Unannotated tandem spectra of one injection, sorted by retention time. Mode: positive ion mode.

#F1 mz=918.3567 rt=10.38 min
s, >30%: 612.886 / 613.892 / 614.900 / 918.354 | w, <10%: 611.888 / 615.896 / 915.424

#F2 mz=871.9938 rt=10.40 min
s, >30%: 264.266 / 573.492 / 573.501 / 574.494 / 574.584 / 575.496 / 575.529 / 589.498 / 598.491 / 599.493 / 599.509 / 601.536 / 784.603 / 837.745 / 854.736 | m, 10-30%: 572.545 / 572.576 / 600.560

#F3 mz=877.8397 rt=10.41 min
s, >30%: 576.509 / 577.513 / 578.519 / 579.528 / 580.531 / 602.525 / 603.528 / 604.532 / 860.773 | m, 10-30%: 575.503 | w, <10%: 263.237 / 264.240 / 265.249 / 601.520 / 605.543 / 606.544 / 842.762 / 874.997

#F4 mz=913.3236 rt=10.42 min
s, >30%: 609.869 / 913.325 | m, 10-30%: 608.863 / 610.876 / 611.883 / 612.884 | w, <10%: 264.268 / 591.542 / 592.543 / 607.853 / 613.889 / 614.901 / 894.868 / 895.878

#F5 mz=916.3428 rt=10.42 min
s, >30%: 611.881 / 612.888 / 613.894 / 916.344 | w, <10%: 610.875 / 614.896 / 913.428

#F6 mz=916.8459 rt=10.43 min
s, >30%: 611.882 / 612.888 / 613.894 | w, <10%: 59.062 / 610.874 / 614.892

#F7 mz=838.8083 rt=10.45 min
s, >30%: 538.492 / 539.495 / 564.508 / 565.511 / 578.520 / 579.526 | m, 10-30%: 537.489 / 550.492 / 551.498 / 552.509 / 553.512 / 563.504 / 593.548 | w, <10%: 523.475 / 566.529 / 567.531 / 577.519 / 592.545

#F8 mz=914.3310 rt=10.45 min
s, >30%: 914.333 | m, 10-30%: 609.868 / 610.875 / 611.880 / 612.887 | w, <10%: 591.537 / 592.540 / 593.547 / 601.528 / 608.864 / 613.894 / 614.899 / 615.533 / 615.627 / 617.547 / 895.874 / 896.877 / 897.793

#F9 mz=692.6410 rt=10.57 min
s, >30%: 369.353 / 370.356 / 371.360 | w, <10%: 161.133

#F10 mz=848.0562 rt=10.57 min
s, >30%: 549.495 / 550.502 / 573.487 / 574.491 / 575.487 / 576.505 / 577.518 / 602.517 / 602.539 | m, 10-30%: 548.474 / 563.497 / 565.520 / 573.502 / 574.602 / 575.536 / 577.539 / 591.516 | w, <10%: 576.526

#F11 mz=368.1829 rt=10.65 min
s, >30%: 88.112 / 89.113 | m, 10-30%: 102.091 / 145.111 / 233.222 / 259.252 / 287.274 / 323.332 | w, <10%: 68.062 / 89.124 / 119.084 / 134.105 / 147.119 / 161.124 / 229.198 / 258.226 / 273.258 / 281.103

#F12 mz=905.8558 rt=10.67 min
s, >30%: 603.527 / 604.537 / 605.544 / 606.549 / 607.559 / 608.566 | m, 10-30%: 576.505 / 602.527 / 631.563 / 632.570 / 888.802 | w, <10%: 575.507 / 578.522 / 579.522 / 580.533 / 601.524 / 634.581 / 887.885

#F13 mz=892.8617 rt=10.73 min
s, >30%: 577.520 / 591.531 / 592.538 / 593.546 / 604.538 / 605.542 / 619.563 | m, 10-30%: 578.520 / 579.527 / 590.525 / 618.555 | w, <10%: 594.557 / 595.557 / 603.538 / 606.556 / 607.559 / 857.713 / 875.802

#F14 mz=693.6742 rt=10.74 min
s, >30%: 369.353 / 370.356 | w, <10%: 147.116 / 161.132 / 676.614

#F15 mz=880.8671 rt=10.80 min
s, >30%: 578.525 / 579.530 / 580.539 / 581.542 / 606.556 / 607.560 | m, 10-30%: 577.521 / 605.554 | w, <10%: 551.505 / 863.798 / 878.015

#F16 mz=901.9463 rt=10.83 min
s, >30%: 601.518 / 602.520 / 603.538 / 604.543 / 871.778 | m, 10-30%: 578.526 / 579.537 / 884.768 / 884.809 / 901.946 | w, <10%: 340.296 / 599.506 / 602.633 / 606.555 / 627.526 / 628.532 / 786.613 / 884.894

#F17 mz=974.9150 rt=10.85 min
s, >30%: 974.910 | m, 10-30%: 873.785 | w, <10%: 88.112 / 603.529 / 849.564 / 872.747 / 872.779 / 957.847 / 962.813

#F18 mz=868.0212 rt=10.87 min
s, >30%: 579.535 / 580.538 | w, <10%: 253.252 / 578.691 / 865.050

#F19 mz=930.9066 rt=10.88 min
s, >30%: 603.537 / 629.550 / 631.565 / 633.583 | m, 10-30%: 601.520 / 605.550 / 607.567 / 657.583 / 913.829 | w, <10%: 573.491 / 575.503 / 577.523 / 579.538 / 635.600 / 659.600 / 871.777 / 872.777 / 912.930

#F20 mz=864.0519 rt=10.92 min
s, >30%: 563.542 / 564.544 / 589.552 / 590.558 | m, 10-30%: 566.560 / 578.524 / 846.802 | w, <10%: 561.521 / 562.526 / 565.557 / 575.510 / 577.524 / 579.539 / 591.573 / 592.576 / 604.541

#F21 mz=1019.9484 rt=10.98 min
s, >30%: 1019.952 | m, 10-30%: 369.353 / 937.830 | w, <10%: 135.120 / 147.118 / 243.214 / 731.659 / 737.693 / 737.718 / 885.820 / 912.816 / 959.718 / 961.783 / 961.846 / 1016.706

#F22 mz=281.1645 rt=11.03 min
s, >30%: 149.024 / 150.027 / 151.028 | m, 10-30%: 207.092 / 281.166 | w, <10%: 121.030 / 122.030 / 123.033 / 205.084 / 206.090

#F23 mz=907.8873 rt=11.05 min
s, >30%: 605.549 / 606.555 / 607.564 / 608.571 | m, 10-30%: 578.522 / 634.584 | w, <10%: 577.520 / 580.541 / 633.579 / 890.830

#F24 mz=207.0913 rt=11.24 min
s, >30%: 65.926 / 124.938 / 151.023 / 165.963 | m, 10-30%: 80.943 / 109.916 / 119.088 / 120.029 / 124.079 / 149.024 | w, <10%: 62.979 / 95.084 / 150.025 / 162.981

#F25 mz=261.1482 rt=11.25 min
s, >30%: 98.973 / 99.979 / 139.998 / 201.068 | m, 10-30%: 89.117 / 159.009 / 160.037 / 190.174 / 201.051 / 226.189 / 242.980

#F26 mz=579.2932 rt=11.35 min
s, >30%: 301.141 | m, 10-30%: 579.292

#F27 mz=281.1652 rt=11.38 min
s, >30%: 149.023 / 150.026 / 151.028 | m, 10-30%: 207.091 / 281.165 | w, <10%: 121.028 / 122.031 / 123.034 / 205.086 / 206.088

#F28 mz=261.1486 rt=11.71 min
s, >30%: 98.975 / 158.990 | m, 10-30%: 142.082 / 178.047 / 201.064 / 242.987 / 244.115 | w, <10%: 200.934

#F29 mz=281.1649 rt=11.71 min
s, >30%: 149.022 / 150.026 / 151.028 | m, 10-30%: 207.090 / 281.164 | w, <10%: 121.028 / 122.031 / 123.034 / 205.088 / 206.090

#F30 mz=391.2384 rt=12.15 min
s, >30%: 149.023 | m, 10-30%: 167.033 | w, <10%: 71.087 / 113.132 / 261.148 / 279.159

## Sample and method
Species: Homo sapiens
Material: plasma
Method: reversed-phase LC-MS positive mode QTOF
Neuropathy: present
Clinical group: diabetic
Data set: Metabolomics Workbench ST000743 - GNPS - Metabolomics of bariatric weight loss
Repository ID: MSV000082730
